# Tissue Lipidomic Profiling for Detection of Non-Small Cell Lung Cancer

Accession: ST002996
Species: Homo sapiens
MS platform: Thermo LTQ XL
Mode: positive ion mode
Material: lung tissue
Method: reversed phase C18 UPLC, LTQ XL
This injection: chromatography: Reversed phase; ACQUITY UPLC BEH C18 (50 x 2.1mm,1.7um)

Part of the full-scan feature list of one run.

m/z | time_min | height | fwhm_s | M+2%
1451.1884 | 11.06 | 2.5e4 | 10 | -
1494.1268 | 11.08 | 1.5e5 | 10 | -
718.6193 | 11.08 | 7.9e4 | 16 | -
797.6101 | 11.08 | 5.8e4 | 15 | -
718.6535 | 11.08 | 5.0e4 | 5 | -
740.5573 | 11.08 | 4.9e4 | 13 | -
718.4912 | 11.08 | 4.3e4 | 10 | -
722.5857 | 11.08 | 3.8e4 | 17 | -
1478.1537 | 11.08 | 3.4e4 | 9 | -
199.0743 | 11.08 | 2.8e4 | 10 | -
718.6080 | 11.09 | 2.2e5 | 16 | -
718.5034 | 11.09 | 5.5e4 | 9 | -
718.6740 | 11.09 | 3.8e4 | 11 | -
766.5738 | 11.09 | 3.2e4 | 24 | -
719.6432 | 11.09 | 3.1e4 | 10 | -
718.6972 | 11.09 | 2.9e4 | 13 | -
718.4004 | 11.09 | 2.5e4 | 7 | -
795.6448 | 11.09 | 2.3e4 | 7 | -
179.8967 | 11.09 | 2.3e4 | 15 | -
1462.1569 | 11.11 | 1.8e5 | 11 | 46
197.2040 | 11.11 | 7.2e4 | 9 | -
718.6256 | 11.11 | 6.6e4 | 11 | -
199.0639 | 11.12 | 3.7e4 | 4 | -
747.5987 | 11.14 | 1.4e5 | 13 | -
718.6424 | 11.14 | 6.7e4 | 16 | -
812.5354 | 11.14 | 5.5e4 | 13 | -
1488.1781 | 11.14 | 5.1e4 | 13 | -
795.5841 | 11.14 | 4.5e4 | 4 | -
429.5972 | 11.14 | 2.9e4 | 5 | -
966.5862 | 11.14 | 2.6e4 | 5 | -
812.5865 | 11.15 | 1.9e5 | 9 | 11
812.6560 | 11.15 | 1.8e5 | 11 | 19
752.5325 | 11.15 | 8.3e4 | 15 | -
752.5215 | 11.15 | 5.8e4 | 14 | -
813.5498 | 11.15 | 3.1e4 | 6 | -
1496.1427 | 11.17 | 1.9e5 | 10 | 42
1466.1508 | 11.17 | 7.9e4 | 13 | 45
197.1936 | 11.17 | 7.4e4 | 3 | -
199.0700 | 11.17 | 4.7e4 | 14 | -
203.1567 | 11.17 | 3.9e4 | 18 | -
813.5712 | 11.17 | 2.8e4 | 18 | -
1473.1362 | 11.18 | 4.1e4 | 10 | -
752.5936 | 11.20 | 8.0e4 | 13 | -
1492.1699 | 11.20 | 6.7e4 | 13 | -
199.0670 | 11.20 | 5.5e4 | 7 | -
1489.1790 | 11.20 | 5.1e4 | 11 | -
715.5480 | 11.20 | 4.2e4 | 15 | -
753.5248 | 11.20 | 2.9e4 | 13 | -
186.1497 | 11.20 | 2.2e4 | 15 | -
835.6671 | 11.21 | 2.1e5 | 15 | 14
748.6079 | 11.21 | 8.7e4 | 7 | -
812.5482 | 11.21 | 7.0e4 | 9 | -
197.1997 | 11.21 | 6.3e4 | 3 | -
794.6349 | 11.21 | 5.9e4 | 13 | -
812.6945 | 11.21 | 5.6e4 | 14 | -
812.7400 | 11.21 | 2.7e4 | 10 | -
812.4911 | 11.21 | 2.6e4 | 5 | -
909.6245 | 11.21 | 2.6e4 | 17 | -
812.6676 | 11.22 | 8.8e4 | 8 | -
813.6704 | 11.22 | 3.5e4 | 10 | -
744.6243 | 11.24 | 1.1e5 | 17 | -
748.5534 | 11.24 | 7.1e4 | 11 | -
812.5687 | 11.24 | 6.1e4 | 22 | -
812.7241 | 11.24 | 3.9e4 | 16 | -
812.7038 | 11.24 | 3.6e4 | 19 | -
744.6439 | 11.24 | 3.4e4 | 13 | -
744.5173 | 11.24 | 2.4e4 | 5 | -
714.5441 | 11.25 | 8.6e4 | 15 | -
1489.1438 | 11.25 | 4.6e4 | 23 | -
429.5827 | 11.25 | 3.1e4 | 14 | -
752.5044 | 11.25 | 2.4e4 | 7 | -
744.5242 | 11.27 | 8.3e4 | 15 | -
1462.1227 | 11.27 | 6.2e4 | 7 | -
908.6210 | 11.28 | 6.5e4 | 13 | -
744.6431 | 11.28 | 3.9e4 | 7 | -
752.6127 | 11.28 | 2.3e4 | 17 | -
744.6157 | 11.30 | 1.7e5 | 15 | -
749.6204 | 11.30 | 3.6e4 | 11 | -
604.5112 | 11.30 | 3.3e4 | 20 | -
749.5556 | 11.30 | 3.0e4 | 15 | -
744.4910 | 11.30 | 3.0e4 | 10 | -
834.5970 | 11.30 | 2.5e4 | 17 | -
197.2051 | 11.31 | 7.2e4 | 5 | -
794.6202 | 11.31 | 6.9e4 | 6 | -
744.6570 | 11.31 | 4.9e4 | 17 | -
732.5908 | 11.31 | 2.7e4 | 13 | -
848.6386 | 11.31 | 2.7e4 | 11 | -
745.5199 | 11.31 | 2.3e4 | 11 | -
759.6361 | 11.31 | 2.2e4 | 16 | -
744.5345 | 11.33 | 1.4e5 | 13 | -
747.5633 | 11.33 | 8.9e4 | 14 | -
1491.1096 | 11.33 | 4.5e4 | 4 | -
734.5458 | 11.33 | 2.7e4 | 7 | -
1492.1306 | 11.34 | 1.0e5 | 10 | -
1495.0941 | 11.34 | 3.1e4 | 8 | -
603.5220 | 11.34 | 2.6e4 | 20 | -
777.6096 | 11.36 | 1.2e5 | 12 | -
603.5107 | 11.36 | 4.7e4 | 10 | -
605.5062 | 11.36 | 4.3e4 | 4 | -
676.5504 | 11.36 | 3.4e4 | 11 | -
